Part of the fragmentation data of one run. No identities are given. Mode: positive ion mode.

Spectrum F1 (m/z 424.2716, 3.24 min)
major [over 25%]:
323.226	341.237
moderate [5 to 25%]:
383.248	401.263
minor [up to 5%]:
359.251	364.250

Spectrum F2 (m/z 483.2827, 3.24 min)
major [over 25%]:
483.286	113.096	323.232	382.256	371.201
moderate [5 to 25%]:
341.205	341.232	423.259	284.179	159.018

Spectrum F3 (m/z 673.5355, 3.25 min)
major [over 25%]:
329.242	673.531
moderate [5 to 25%]:
367.281	613.506	389.260
minor [up to 5%]:
631.508

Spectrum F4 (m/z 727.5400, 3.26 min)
major [over 25%]:
667.516
moderate [5 to 25%]:
443.267	607.495	323.225	383.250	309.209	727.535	341.236
minor [up to 5%]:
327.221	625.513

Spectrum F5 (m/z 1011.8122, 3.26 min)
major [over 25%]:
667.518	1011.810
moderate [5 to 25%]:
727.542	951.774	951.704
minor [up to 5%]:
685.527	309.211	635.479	951.809

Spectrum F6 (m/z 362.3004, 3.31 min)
major [over 25%]:
327.289	345.301	327.256	201.148
moderate [5 to 25%]:
253.254	362.302	57.073	271.267	95.088
minor [up to 5%]:
71.088

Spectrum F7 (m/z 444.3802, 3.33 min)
major [over 25%]:
59.063	444.379	324.228
moderate [5 to 25%]:
342.233	384.253	323.221
minor [up to 5%]:
310.211	328.221	315.183

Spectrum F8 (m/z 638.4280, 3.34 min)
major [over 25%]:
638.424
moderate [5 to 25%]:
59.063
minor [up to 5%]:
582.278	354.186	621.322	578.185	581.266	353.193	582.304	393.082

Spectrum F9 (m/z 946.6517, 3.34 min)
major [over 25%]:
602.358
moderate [5 to 25%]:
946.664	863.738	602.316
minor [up to 5%]:
843.404

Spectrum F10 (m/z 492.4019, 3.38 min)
major [over 25%]:
102.128	475.296	363.170	419.234	492.405
moderate [5 to 25%]:
307.109	251.048	475.199	269.152	325.220

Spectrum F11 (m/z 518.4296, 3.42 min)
major [over 25%]:
357.289	518.429	356.288	329.258	328.256	327.256
moderate [5 to 25%]:
355.282	399.276	127.112	357.230

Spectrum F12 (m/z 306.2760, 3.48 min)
major [over 25%]:
306.276
moderate [5 to 25%]:
88.110	219.178	113.060	145.117
minor [up to 5%]:
289.270	178.972

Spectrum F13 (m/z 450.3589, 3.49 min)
major [over 25%]:
59.063
moderate [5 to 25%]:
60.064	349.247
minor [up to 5%]:
391.282	149.016

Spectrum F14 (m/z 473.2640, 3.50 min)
major [over 25%]:
473.261	413.270	414.275
moderate [5 to 25%]:
59.063	102.129
minor [up to 5%]:
128.954	119.096

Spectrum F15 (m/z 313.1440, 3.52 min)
major [over 25%]:
149.024	91.056
moderate [5 to 25%]:
205.090	149.175	313.146	121.034	65.042	239.075	98.980
minor [up to 5%]:
146.957

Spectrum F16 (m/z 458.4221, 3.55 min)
major [over 25%]:
88.113
moderate [5 to 25%]:
458.419	441.321
minor [up to 5%]:
356.258	295.936

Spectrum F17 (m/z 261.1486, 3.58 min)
major [over 25%]:
98.976	158.997	159.997	99.980	140.001
moderate [5 to 25%]:
141.005	159.033	116.989	201.028	160.033

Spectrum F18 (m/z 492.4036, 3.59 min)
major [over 25%]:
102.128	492.402
moderate [5 to 25%]:
475.296	363.170	419.231	307.109	251.046
minor [up to 5%]:
60.082	383.069

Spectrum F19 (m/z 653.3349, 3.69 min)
major [over 25%]:
653.334	369.183	447.167
moderate [5 to 25%]:
636.331	181.025	621.313	597.272
minor [up to 5%]:
580.272	524.205	597.230

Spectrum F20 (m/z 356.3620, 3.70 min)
major [over 25%]:
59.063
moderate [5 to 25%]:
298.306	249.181	339.329	177.094	229.924	57.069	227.208	339.345	298.336

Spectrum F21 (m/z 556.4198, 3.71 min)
major [over 25%]:
556.425	177.088	413.262
moderate [5 to 25%]:
371.231	371.093	371.203	133.064	373.105	223.058	372.104

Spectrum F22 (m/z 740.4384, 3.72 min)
major [over 25%]:
740.439
moderate [5 to 25%]:
88.113
minor [up to 5%]:
653.332	699.253	655.315	369.182	381.296	413.266	658.304	616.165

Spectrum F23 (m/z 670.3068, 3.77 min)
major [over 25%]:
653.279	597.216
moderate [5 to 25%]:
670.307	541.161	653.362
minor [up to 5%]:
329.096	369.179

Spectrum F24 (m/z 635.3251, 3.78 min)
major [over 25%]:
635.326	579.264	523.205
moderate [5 to 25%]:
467.153
minor [up to 5%]:
219.174	279.120	163.110	271.204	227.179	626.970

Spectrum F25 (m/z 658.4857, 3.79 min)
major [over 25%]:
658.485	177.091
minor [up to 5%]:
133.067	459.263	656.374	598.358	268.185	459.287

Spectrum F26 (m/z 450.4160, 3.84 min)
major [over 25%]:
59.063	347.314
moderate [5 to 25%]:
60.066	450.411	433.382	151.094
minor [up to 5%]:
341.055	329.305	60.083	89.060

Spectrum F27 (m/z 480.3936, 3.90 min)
major [over 25%]:
88.113	480.400	89.117
moderate [5 to 25%]:
281.051	445.121	195.123	223.065	431.367	355.068	371.109

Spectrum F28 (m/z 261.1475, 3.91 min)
major [over 25%]:
98.975	99.979	158.994	160.001
moderate [5 to 25%]:
159.034	140.003	160.036	141.006	201.022	201.061

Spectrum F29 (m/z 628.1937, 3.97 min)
major [over 25%]:
371.100	355.069	628.193
moderate [5 to 25%]:
445.119	223.063	281.050	341.017	429.088	266.998	297.082

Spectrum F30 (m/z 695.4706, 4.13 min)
major [over 25%]:
580.538	219.174	695.470	678.445
moderate [5 to 25%]:
489.181	433.113	622.386	580.581
minor [up to 5%]:
579.532	460.281

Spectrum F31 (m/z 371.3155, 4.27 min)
major [over 25%]:
371.312	129.056	59.064	101.061	111.044	147.065
moderate [5 to 25%]:
241.179	227.178	259.190	133.085

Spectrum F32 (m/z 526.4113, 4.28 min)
major [over 25%]:
177.091	526.410	327.186
moderate [5 to 25%]:
133.065	413.271	509.379
minor [up to 5%]:
509.419

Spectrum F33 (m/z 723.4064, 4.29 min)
major [over 25%]:
723.398
moderate [5 to 25%]:
59.062	517.200
minor [up to 5%]:
173.151	682.216	715.024	714.547	663.568	557.185	555.284

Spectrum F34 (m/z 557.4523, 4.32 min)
major [over 25%]:
59.063	540.406	540.145	371.220
moderate [5 to 25%]:
413.301	167.078	59.070	443.396	415.265	413.266

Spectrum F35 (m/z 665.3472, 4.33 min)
major [over 25%]:
665.347	237.165
moderate [5 to 25%]:
119.085	133.066	411.181	279.121	235.147	545.243	429.187	410.948

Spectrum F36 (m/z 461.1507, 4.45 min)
major [over 25%]:
355.069	355.085	272.188	371.104
moderate [5 to 25%]:
300.221	299.212	296.966	356.888	296.954
minor [up to 5%]:
71.053

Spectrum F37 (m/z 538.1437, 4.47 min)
major [over 25%]:
223.063	281.051	521.116	299.062	207.033
moderate [5 to 25%]:
538.140	225.043	209.011	503.116	415.043

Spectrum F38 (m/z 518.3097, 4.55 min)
major [over 25%]:
360.326	518.313	357.292	356.284	329.261
moderate [5 to 25%]:
180.978	328.251	501.300	357.240	458.305

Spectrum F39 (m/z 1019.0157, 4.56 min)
major [over 25%]:
681.679	344.350
moderate [5 to 25%]:
1019.011	343.351
minor [up to 5%]:
344.385

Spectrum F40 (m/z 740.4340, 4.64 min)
major [over 25%]:
740.439
moderate [5 to 25%]:
350.340	653.327	88.113
minor [up to 5%]:
723.365	413.270	571.895	662.152	638.164	590.124

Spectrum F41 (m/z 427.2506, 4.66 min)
major [over 25%]:
427.246
moderate [5 to 25%]:
247.064	179.001	164.984	194.996	344.988	262.982
minor [up to 5%]:
263.063	196.976	88.113

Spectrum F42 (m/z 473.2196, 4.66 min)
major [over 25%]:
417.159	473.221
moderate [5 to 25%]:
361.097	147.020
minor [up to 5%]:
305.036	361.192	229.003	165.031	147.118	210.991

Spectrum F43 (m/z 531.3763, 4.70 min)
major [over 25%]:
531.370
moderate [5 to 25%]:
59.062	377.093
minor [up to 5%]:
327.245	328.257	327.266	489.215	370.273	413.258	411.246

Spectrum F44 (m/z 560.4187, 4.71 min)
major [over 25%]:
560.425	88.113
moderate [5 to 25%]:
441.315	543.388	355.277	371.234	413.282
minor [up to 5%]:
413.307	385.295	371.251

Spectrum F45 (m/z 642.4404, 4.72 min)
major [over 25%]:
625.318
moderate [5 to 25%]:
569.258	512.195	513.197	624.317
minor [up to 5%]:
568.257	511.194	457.132	456.130

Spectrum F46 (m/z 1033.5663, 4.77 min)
major [over 25%]:
1033.567	643.291	413.266
minor [up to 5%]:
622.312	621.307

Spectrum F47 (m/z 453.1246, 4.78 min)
major [over 25%]:
453.126	223.053	397.055
moderate [5 to 25%]:
205.044
minor [up to 5%]:
279.115	175.016	147.020	241.061	159.084	187.033

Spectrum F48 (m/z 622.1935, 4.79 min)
major [over 25%]:
510.188	566.251	509.185	454.126
moderate [5 to 25%]:
223.052	453.123	565.247	279.114	336.181	335.178

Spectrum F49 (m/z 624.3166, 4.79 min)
major [over 25%]:
624.318
moderate [5 to 25%]:
568.254	512.195	511.190	456.131
minor [up to 5%]:
455.132	567.255	336.182	224.055	622.313

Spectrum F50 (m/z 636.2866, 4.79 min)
major [over 25%]:
621.307	619.300	565.240
moderate [5 to 25%]:
619.270	509.170
minor [up to 5%]:
337.154

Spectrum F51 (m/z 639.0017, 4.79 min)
major [over 25%]:
621.309	509.186	565.248
moderate [5 to 25%]:
453.123	223.053	335.178	622.316	279.115	271.206
minor [up to 5%]:
397.061

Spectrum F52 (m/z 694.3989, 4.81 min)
major [over 25%]:
694.399	579.537
moderate [5 to 25%]:
621.309	74.099
minor [up to 5%]:
565.253	335.179	579.490	574.275	453.124	646.314

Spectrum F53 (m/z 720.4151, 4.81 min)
major [over 25%]:
720.414
moderate [5 to 25%]:
100.113	621.310
minor [up to 5%]:
678.266	660.262	386.119	717.943	703.305	668.248	644.285

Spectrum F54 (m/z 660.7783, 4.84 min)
major [over 25%]:
643.291	621.303
moderate [5 to 25%]:
660.784	627.156	652.271	512.873	509.176	652.244	643.250	643.432

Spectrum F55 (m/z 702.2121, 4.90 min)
major [over 25%]:
702.212	371.100	355.070	445.120	429.088
moderate [5 to 25%]:
341.019	281.050	223.063	643.290	667.172

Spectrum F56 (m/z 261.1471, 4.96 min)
major [over 25%]:
98.976	99.980
moderate [5 to 25%]:
140.004	158.997	160.000	141.040	160.035	116.988	113.060
minor [up to 5%]:
178.010

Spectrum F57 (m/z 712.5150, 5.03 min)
major [over 25%]:
712.515
moderate [5 to 25%]:
88.114	695.398
minor [up to 5%]:
322.304	621.362	615.498	119.082	89.124

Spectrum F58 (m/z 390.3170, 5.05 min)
major [over 25%]:
355.284
moderate [5 to 25%]:
229.180	201.149	373.300	390.318
minor [up to 5%]:
127.112	229.146	155.143	57.073	149.025

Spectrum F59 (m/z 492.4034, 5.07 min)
major [over 25%]:
102.129
moderate [5 to 25%]:
492.405	475.296	363.170	419.234	307.108
minor [up to 5%]:
475.181	251.046	60.083	369.016

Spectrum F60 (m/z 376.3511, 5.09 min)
major [over 25%]:
376.355	256.963
moderate [5 to 25%]:
359.310	274.978	341.239	341.301	274.941	315.997
minor [up to 5%]:
201.143	341.191

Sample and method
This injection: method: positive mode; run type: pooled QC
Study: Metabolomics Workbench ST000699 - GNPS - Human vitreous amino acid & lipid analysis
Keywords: Metabolomics Workbench, ST000699, MS analysis
MassIVE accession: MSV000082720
